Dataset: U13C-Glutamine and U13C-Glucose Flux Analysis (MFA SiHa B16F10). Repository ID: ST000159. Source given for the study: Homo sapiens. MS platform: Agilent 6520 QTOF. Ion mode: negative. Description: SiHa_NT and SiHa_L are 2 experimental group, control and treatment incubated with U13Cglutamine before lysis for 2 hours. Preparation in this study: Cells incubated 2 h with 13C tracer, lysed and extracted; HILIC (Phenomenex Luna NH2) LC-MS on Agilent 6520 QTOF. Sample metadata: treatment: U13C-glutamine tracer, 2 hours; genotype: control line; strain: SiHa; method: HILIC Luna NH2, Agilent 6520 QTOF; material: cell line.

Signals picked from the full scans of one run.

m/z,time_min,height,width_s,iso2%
656.793,20.52,1.1e3,34,-
525.938,20.52,1.0e3,19,-
499.844,20.52,9.7e2,15,-
214.911,20.54,2.2e3,9,-
252.924,20.54,1.2e3,21,-
382.550,20.54,1.2e3,16,-
356.994,20.54,1.2e3,45,-
348.852,20.54,1.1e3,17,-
329.940,20.54,1.1e3,21,-
548.941,20.54,1.1e3,13,-
265.006,20.54,1.0e3,12,-
330.992,20.54,1.0e3,10,-
663.899,20.55,1.7e3,32,-
312.985,20.55,1.7e3,64,-
260.918,20.55,1.1e3,33,-
516.447,20.57,1.3e3,26,-
477.840,20.57,1.1e3,49,-
384.987,20.57,1.0e3,12,-
193.049,20.57,1.0e3,4,-
508.988,20.57,9.4e2,11,-
272.090,20.59,2.2e3,86,-
276.883,20.59,1.8e3,13,-
519.848,20.59,1.5e3,32,-
567.926,20.59,1.5e3,35,-
625.936,20.59,1.4e3,26,-
347.059,20.59,1.3e3,28,-
580.851,20.59,1.2e3,8,-
499.849,20.59,9.6e2,7,-
312.897,20.60,2.4e3,90,-
546.944,20.60,1.9e3,22,-
500.841,20.60,1.9e3,39,-
554.929,20.60,1.4e3,20,-
416.869,20.60,1.3e3,21,-
356.853,20.60,1.3e3,13,-
536.441,20.60,1.2e3,21,-
191.020,20.62,2.4e3,44,-
463.977,20.62,1.9e3,33,-
264.475,20.62,1.4e3,26,-
177.031,20.62,1.2e3,17,-
514.948,20.62,1.0e3,84,-
345.014,20.62,9.6e2,27,-
623.943,20.64,2.3e3,30,-
318.888,20.64,2.1e3,74,-
529.961,20.64,2.0e3,33,-
535.808,20.64,2.0e3,22,-
408.010,20.64,2.0e3,34,-
503.993,20.64,1.7e3,13,-
699.869,20.64,1.1e3,27,-
302.463,20.64,9.7e2,29,-
549.945,20.65,2.1e3,31,-
350.458,20.65,2.1e3,29,-
582.897,20.65,1.5e3,24,-
533.815,20.65,1.3e3,20,-
528.457,20.65,1.1e3,19,-
693.726,20.65,1.1e3,15,-
380.438,20.65,1.0e3,28,-
508.994,20.65,9.4e2,20,-
354.857,20.67,3.2e3,55,-
535.948,20.67,2.6e3,24,-
259.919,20.67,1.5e3,37,-
350.955,20.67,1.3e3,14,-
517.966,20.67,1.3e3,14,-
278.874,20.67,1.0e3,27,-
535.083,20.67,9.7e2,24,-
461.285,20.67,9.6e2,9,-
603.908,20.69,2.8e3,30,-
353.857,20.69,2.0e3,62,-
517.972,20.69,1.7e3,16,-
739.881,20.69,1.7e3,28,-
248.973,20.69,1.6e3,23,-
583.898,20.69,1.5e3,12,-
577.820,20.69,1.4e3,33,-
579.818,20.69,1.3e3,38,-
432.831,20.69,1.1e3,35,-
193.902,20.69,1.0e3,11,-
311.469,20.70,2.5e3,35,-
330.900,20.70,2.0e3,59,-
457.833,20.70,1.9e3,36,-
338.983,20.70,1.8e3,28,-
517.852,20.70,1.7e3,34,-
176.977,20.70,1.6e3,25,-
583.958,20.70,1.3e3,11,-
455.833,20.70,1.3e3,30,-
547.439,20.70,1.1e3,22,-
330.995,20.70,1.0e3,37,-
643.912,20.70,9.5e2,29,-
588.972,20.70,9.5e2,14,-
552.818,20.74,1.7e3,42,-
410.563,20.74,1.5e3,16,-
248.970,20.74,1.5e3,18,-
159.893,20.74,1.3e3,51,-
193.053,20.74,1.1e3,11,-
233.044,20.74,1.1e3,17,-
432.261,20.74,9.2e2,26,-
399.863,20.75,1.4e3,32,-
273.012,20.75,1.0e3,19,-
380.918,20.77,1.4e3,7,-
174.057,20.77,1.3e3,8,-
594.775,20.77,1.2e3,30,-
351.860,20.77,1.2e3,71,-
254.900,20.77,9.9e2,9,-
413.824,20.79,1.5e3,7,-
546.952,20.79,1.4e3,9,-
271.096,20.79,1.2e3,22,-
356.856,20.79,1.0e3,5,-
461.290,20.79,9.9e2,40,-
285.048,20.80,1.3e3,36,-
195.033,20.82,2.5e3,45,-
253.021,20.82,1.8e3,51,-
431.834,20.84,1.2e3,33,-
134.967,20.89,1.2e3,12,-
265.002,20.89,1.2e3,11,-
254.955,20.89,1.2e3,21,-
177.896,20.89,1.0e3,49,-
211.914,20.90,1.3e3,28,-
233.043,20.90,1.1e3,12,-
475.301,20.90,1.0e3,53,-
150.940,20.92,1.7e3,9,-
348.850,20.94,1.1e3,21,-
275.105,20.95,1.2e3,20,-
264.007,20.97,1.5e3,22,-
195.030,20.99,1.7e3,7,-
428.838,20.99,1.2e3,52,-
193.053,20.99,1.0e3,11,-
177.034,21.00,1.3e3,10,-
473.288,21.02,9.3e2,35,-
176.976,21.04,1.3e3,13,-
552.810,21.05,1.2e3,5,-
255.231,21.05,1.1e3,22,-
286.914,21.07,2.5e3,10,-
288.909,21.07,1.6e3,38,-
248.972,21.07,1.4e3,27,-
285.096,21.07,1.2e3,33,-
196.991,21.07,1.1e3,46,-
174.059,21.09,1.7e3,17,-
208.935,21.10,2.0e3,84,-
459.309,21.10,1.0e3,56,-
364.890,21.14,1.3e3,38,-
249.018,21.14,1.3e3,34,-
193.903,21.15,1.0e3,32,-
157.123,21.15,9.6e2,48,-
257.925,21.19,2.4e3,67,-
259.923,21.19,1.7e3,11,-
211.914,21.19,1.5e3,22,-
255.234,21.19,1.3e3,26,-
168.963,21.19,1.1e3,39,-
212.912,21.20,2.8e3,52,-
880.021,21.20,1.2e3,39,-
332.848,21.22,1.0e3,8,-
254.958,21.24,1.3e3,12,-
134.972,21.24,1.2e3,28,-
348.855,21.25,1.4e3,38,-
431.840,21.25,1.2e3,9,-
260.918,21.25,1.2e3,17,-
271.093,21.25,1.1e3,17,-
705.991,21.27,1.7e3,100,-
276.878,21.27,9.6e2,11,-
285.047,21.29,1.5e3,23,-
159.892,21.29,1.1e3,25,-
330.899,21.34,2.0e3,25,-
432.829,21.34,1.2e3,6,-
275.106,21.34,1.1e3,16,-
150.943,21.35,2.9e3,25,-
449.291,21.35,1.8e3,49,-
982.999,21.35,1.7e3,108,-
956.975,21.35,1.4e3,156,-
311.090,21.35,1.3e3,15,-
260.920,21.35,1.2e3,7,-
168.963,21.35,1.1e3,18,-
475.306,21.35,1.0e3,20,-
286.912,21.37,2.9e3,41,-
550.771,21.37,1.3e3,42,-
254.960,21.37,1.0e3,11,-
254.896,21.39,1.3e3,12,-
192.070,21.39,1.2e3,24,-
285.099,21.39,1.1e3,20,-
380.904,21.40,1.7e3,12,-
308.835,21.40,1.6e3,9,-
275.882,21.40,1.2e3,27,-
264.009,21.40,1.2e3,13,-
214.913,21.42,3.2e3,43,-
374.858,21.42,1.6e3,51,-
271.880,21.42,1.5e3,84,-
193.050,21.42,1.2e3,7,-
176.922,21.44,2.4e3,11,-
236.865,21.44,1.1e3,8,-
186.974,21.45,2.4e3,45,-
259.921,21.45,2.3e3,14,-
433.295,21.45,2.1e3,23,-
176.046,21.45,2.1e3,33,-
137.936,21.45,2.0e3,53,-
344.031,21.45,1.4e3,5,-
442.871,21.45,1.1e3,72,-
543.953,21.47,2.7e3,6,-
330.897,21.47,2.2e3,10,-
415.872,21.47,1.8e3,18,-
533.812,21.47,1.6e3,17,-
477.840,21.47,1.2e3,12,-
416.872,21.47,1.2e3,62,-
276.877,21.47,1.1e3,7,-
